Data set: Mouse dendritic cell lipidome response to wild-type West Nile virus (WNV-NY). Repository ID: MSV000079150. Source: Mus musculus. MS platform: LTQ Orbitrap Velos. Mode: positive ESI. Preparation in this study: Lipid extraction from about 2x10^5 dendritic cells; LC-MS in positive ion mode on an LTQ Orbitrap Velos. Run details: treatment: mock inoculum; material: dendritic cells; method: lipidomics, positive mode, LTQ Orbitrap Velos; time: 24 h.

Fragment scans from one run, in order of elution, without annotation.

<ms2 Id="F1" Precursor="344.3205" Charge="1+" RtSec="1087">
<mz_array>133.086 336.223 268.857 268.875</mz_array>
<intensity_array>1000 694 645 574</intensity_array>
</ms2>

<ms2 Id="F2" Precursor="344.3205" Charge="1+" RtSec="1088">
<mz_array>327.254 299.272 326.243 281.303 298.284 272.167 313.732 284.194 312.293 336.042 248.231 285.161 242.958 294.199 273.050 244.123 296.342 185.201 288.690 309.226 280.316 308.323</mz_array>
<intensity_array>1000 956 657 365 298 230 187 149 118 109 97 94 76 71 68 66 64 59 59 59 57 56</intensity_array>
</ms2>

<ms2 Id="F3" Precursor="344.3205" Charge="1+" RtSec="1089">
<mz_array>327.193 299.238 326.291 281.242 314.070 298.315 284.290 272.233 328.058 280.267 241.201 263.192 258.070 232.234 313.067 308.260 244.085 267.188 274.950 222.256 214.029 285.186</mz_array>
<intensity_array>1000 608 370 175 141 98 98 96 63 55 51 48 48 47 45 37 34 30 29 27 26 25</intensity_array>
</ms2>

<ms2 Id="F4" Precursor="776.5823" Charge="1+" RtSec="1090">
<mz_array>347.270 405.243 231.136 712.567 271.179 289.212 463.330 759.495 233.196 175.075 349.216 758.286 291.192 465.399 695.647 173.129 579.470 273.188 581.595 521.530 677.395 407.324</mz_array>
<intensity_array>1000 801 738 725 679 527 459 408 382 341 324 280 234 229 226 208 196 160 158 157 155 146</intensity_array>
</ms2>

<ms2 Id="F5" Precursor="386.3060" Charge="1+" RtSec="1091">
<mz_array>311.087 386.301 376.315 337.895 113.953 218.133</mz_array>
<intensity_array>1000 289 152 146 124 112</intensity_array>
</ms2>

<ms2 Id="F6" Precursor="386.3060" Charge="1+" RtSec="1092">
<mz_array>369.273 368.276 341.207 323.314 241.263 351.334 354.404 283.216 331.144 340.412 370.322 255.239 360.209 357.120 330.212 377.844 249.245 240.255 326.299 314.265 274.187 301.267</mz_array>
<intensity_array>1000 357 244 187 178 171 155 126 113 104 76 62 62 61 59 59 55 49 47 47 45 45</intensity_array>
</ms2>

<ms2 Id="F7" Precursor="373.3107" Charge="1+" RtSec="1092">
<mz_array>228.111 182.081 147.022 355.290 165.067 328.158 227.215 157.031 357.032 212.103 175.130 133.091 327.189 210.885 317.077 193.112 195.199 149.106 119.137 314.222 229.090 264.268</mz_array>
<intensity_array>1000 880 306 215 208 203 192 170 165 134 117 109 84 75 66 50 44 44 41 29 28 27</intensity_array>
</ms2>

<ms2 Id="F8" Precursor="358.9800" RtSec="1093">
<mz_array>358.984 116.054 229.976 239.971 283.039 152.015 211.964</mz_array>
<intensity_array>1000 465 299 39 35 15 14</intensity_array>
</ms2>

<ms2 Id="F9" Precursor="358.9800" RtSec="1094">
<mz_array>341.311 313.159 340.414 191.120 320.384 269.239 327.132 314.270 342.201 211.946 283.147 343.082 192.159 287.998 294.992 277.196 318.088 296.284 196.992 231.179 116.091 284.994</mz_array>
<intensity_array>1000 600 371 345 215 195 184 182 178 173 161 152 138 132 121 116 106 106 100 91 89 88</intensity_array>
</ms2>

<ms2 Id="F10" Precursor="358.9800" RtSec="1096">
<mz_array>341.219 313.226 340.336 211.873 191.111 283.107 342.174 343.124 269.296 192.127 320.362 331.343 321.364 287.979 323.223 314.123 317.326 229.972 299.175 286.189 303.219 245.141</mz_array>
<intensity_array>1000 609 372 361 344 182 171 166 150 134 130 124 120 103 103 99 96 88 88 84 79 72</intensity_array>
</ms2>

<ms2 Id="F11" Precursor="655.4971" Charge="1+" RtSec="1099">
<mz_array>638.409 599.284 637.559 600.004 595.245 598.360 592.402 627.749 590.638 629.604 611.516 239.261 369.333 526.035 543.269 623.383 596.186 626.055 387.164 474.758 419.210 478.397</mz_array>
<intensity_array>1000 483 444 125 123 107 102 90 89 73 70 67 67 62 60 55 54 53 52 51 49 47</intensity_array>
</ms2>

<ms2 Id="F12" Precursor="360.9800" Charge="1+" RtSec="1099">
<mz_array>116.054 360.982 231.974 229.976 117.058 118.050 241.969 285.037 230.979 305.097 154.013 239.971 213.962 343.174</mz_array>
<intensity_array>1000 875 396 103 79 67 52 36 32 19 17 15 13 12</intensity_array>
</ms2>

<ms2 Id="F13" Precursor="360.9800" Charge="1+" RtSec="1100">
<mz_array>343.192 305.006 116.001 333.169 117.001 319.166 285.043 342.316 344.172 315.254 214.052 325.217 284.160 88.059 328.155 287.013 326.980 289.964 317.280 277.280 283.034 301.032</mz_array>
<intensity_array>1000 905 803 527 330 256 244 133 114 108 106 87 86 76 67 63 59 56 52 52 51 49</intensity_array>
</ms2>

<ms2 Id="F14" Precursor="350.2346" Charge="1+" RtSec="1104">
<mz_array>333.197 332.279 304.236 314.267 305.260 250.206 294.245 322.250 204.188 315.114 278.224 280.141 275.059 318.188 238.215 341.113 149.127 234.139 341.842 290.211 205.135 308.248</mz_array>
<intensity_array>1000 696 205 172 172 161 136 85 79 79 71 61 59 49 48 47 47 46 43 43 42 41</intensity_array>
</ms2>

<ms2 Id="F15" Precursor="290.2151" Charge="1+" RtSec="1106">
<mz_array>262.231 194.093 272.206 273.201 192.127 180.081 188.120 178.092 255.236 202.167 206.156 220.150 152.096 138.160 174.116 119.058 160.185 190.107 109.073 164.153 133.063 179.035</mz_array>
<intensity_array>1000 501 355 325 230 135 116 104 102 96 80 69 65 65 54 43 41 40 40 38 37 35</intensity_array>
</ms2>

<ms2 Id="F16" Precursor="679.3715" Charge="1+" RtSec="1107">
<mz_array>662.563 661.547 670.553 621.415 378.307 353.255 184.115 369.282 603.585 362.281 608.492 343.321 589.523 330.826 605.346 310.104 647.344 636.867 664.247 651.608 622.195 344.274</mz_array>
<intensity_array>1000 936 586 353 352 309 275 273 256 234 229 225 224 218 215 211 210 183 177 172 166 163</intensity_array>
</ms2>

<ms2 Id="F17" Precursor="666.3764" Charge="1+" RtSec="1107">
<mz_array>621.317 509.191 433.159 279.118 453.128 223.054 271.209 565.255 335.181 215.145 377.097 147.119 245.000 397.063 297.127 295.113 213.166 243.176 159.082 241.065 193.044 239.050</mz_array>
<intensity_array>1000 559 242 231 229 164 131 85 83 69 42 33 31 28 27 22 21 21 20 20 13 13</intensity_array>
</ms2>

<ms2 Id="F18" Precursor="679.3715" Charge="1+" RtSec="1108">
<mz_array>661.648 662.507 635.718 621.539 469.527 670.394 622.612 607.970 381.246 659.142 623.377 531.754 599.073 476.984 559.473 323.360 423.717 552.391 418.288 425.126 663.848 453.161</mz_array>
<intensity_array>1000 474 319 302 227 209 196 195 157 144 138 137 131 130 123 112 109 109 109 102 102 100</intensity_array>
</ms2>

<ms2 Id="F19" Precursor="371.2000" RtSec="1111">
<mz_array>215.054 158.979 326.334 355.068 325.204 329.063 165.003 211.033 315.183 353.185 83.079 259.194 215.887 195.060 295.138 299.252 271.148 308.252 147.038 151.090 313.211 354.146</mz_array>
<intensity_array>1000 467 148 141 111 100 85 75 74 60 60 42 31 25 24 24 18 18 17 16 14 13</intensity_array>
</ms2>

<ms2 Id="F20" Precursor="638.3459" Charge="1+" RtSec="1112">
<mz_array>582.252 526.189 581.250 525.184 393.090 394.093 337.027 470.127 283.266 552.349 635.476 202.250 354.014 152.992 361.843 292.110 103.983</mz_array>
<intensity_array>1000 251 125 91 81 75 46 25 21 15 15 14 14 13 13 12 12</intensity_array>
</ms2>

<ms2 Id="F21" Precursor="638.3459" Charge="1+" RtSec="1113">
<mz_array>582.290 621.366 581.274 620.438 583.162 526.257 593.647 458.126 602.871 447.206 611.729 497.486 577.006 603.579 555.984 619.698 435.386</mz_array>
<intensity_array>1000 259 153 52 48 46 44 24 19 18 16 14 13 13 12 11 11</intensity_array>
</ms2>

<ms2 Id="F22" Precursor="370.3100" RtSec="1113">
<mz_array>215.015 325.207 158.959 210.966 165.038 83.061 307.314 315.170 290.192 101.028 294.332 352.374 271.152 353.183 329.076 151.141 289.309</mz_array>
<intensity_array>1000 693 438 74 68 61 59 57 46 42 32 29 26 18 16 11 10</intensity_array>
</ms2>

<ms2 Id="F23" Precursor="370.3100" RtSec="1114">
<mz_array>215.005 158.938 325.231 83.044 210.960 164.975 315.054 101.093 307.193 290.181 353.258 151.109 271.131 329.011 294.207 352.376 324.098</mz_array>
<intensity_array>1000 435 390 73 67 66 64 44 38 23 17 17 13 13 13 12 10</intensity_array>
</ms2>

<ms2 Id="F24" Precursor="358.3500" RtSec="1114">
<mz_array>116.054 229.976 239.971 283.039 152.015 211.965 271.969</mz_array>
<intensity_array>1000 581 77 66 31 19 10</intensity_array>
</ms2>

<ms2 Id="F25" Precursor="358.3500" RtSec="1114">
<mz_array>313.107 340.257 341.267 191.097 295.327 299.289 212.033 298.240 284.301 287.982 116.120 266.251 267.200 296.237 283.055 229.144 272.281 320.272 338.846 228.287 248.298 177.113</mz_array>
<intensity_array>1000 461 267 154 116 106 98 90 79 77 76 72 58 56 56 42 42 41 36 35 30 29</intensity_array>
</ms2>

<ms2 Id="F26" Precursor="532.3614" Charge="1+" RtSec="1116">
<mz_array>431.239 375.176 487.302 532.361 319.113 432.244 376.179 488.304</mz_array>
<intensity_array>1000 984 446 85 33 29 22 16</intensity_array>
</ms2>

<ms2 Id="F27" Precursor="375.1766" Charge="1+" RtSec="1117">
<mz_array>319.114 375.177 263.051 320.118 264.054</mz_array>
<intensity_array>1000 734 496 125 45</intensity_array>
</ms2>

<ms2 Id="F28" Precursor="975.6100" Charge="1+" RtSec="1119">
<mz_array>488.324 487.326 376.185 489.316 432.225 375.184 431.225 433.251 377.184 319.137 320.178 262.967 264.095 321.144 486.075</mz_array>
<intensity_array>1000 632 575 575 571 529 365 211 187 114 107 69 58 26 13</intensity_array>
</ms2>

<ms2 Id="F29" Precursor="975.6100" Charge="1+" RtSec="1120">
<mz_array>488.283 376.171 489.303 487.299 375.185 432.247 431.241 377.175 433.319 319.064 320.064 263.095 264.067 321.068 490.388 265.132</mz_array>
<intensity_array>1000 610 543 538 522 471 345 219 196 128 83 44 41 31 14 12</intensity_array>
</ms2>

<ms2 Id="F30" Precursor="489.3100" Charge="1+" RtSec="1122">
<mz_array>377.183 376.181 320.116 321.119 375.177 433.246 319.110 431.232 265.054 376.239 430.071 157.911 210.853 118.855 444.406 430.395 324.881 259.845 407.744 269.767 351.251</mz_array>
<intensity_array>1000 546 216 196 97 83 79 47 30 29 28 28 27 27 26 26 26 26 26 23 23</intensity_array>
</ms2>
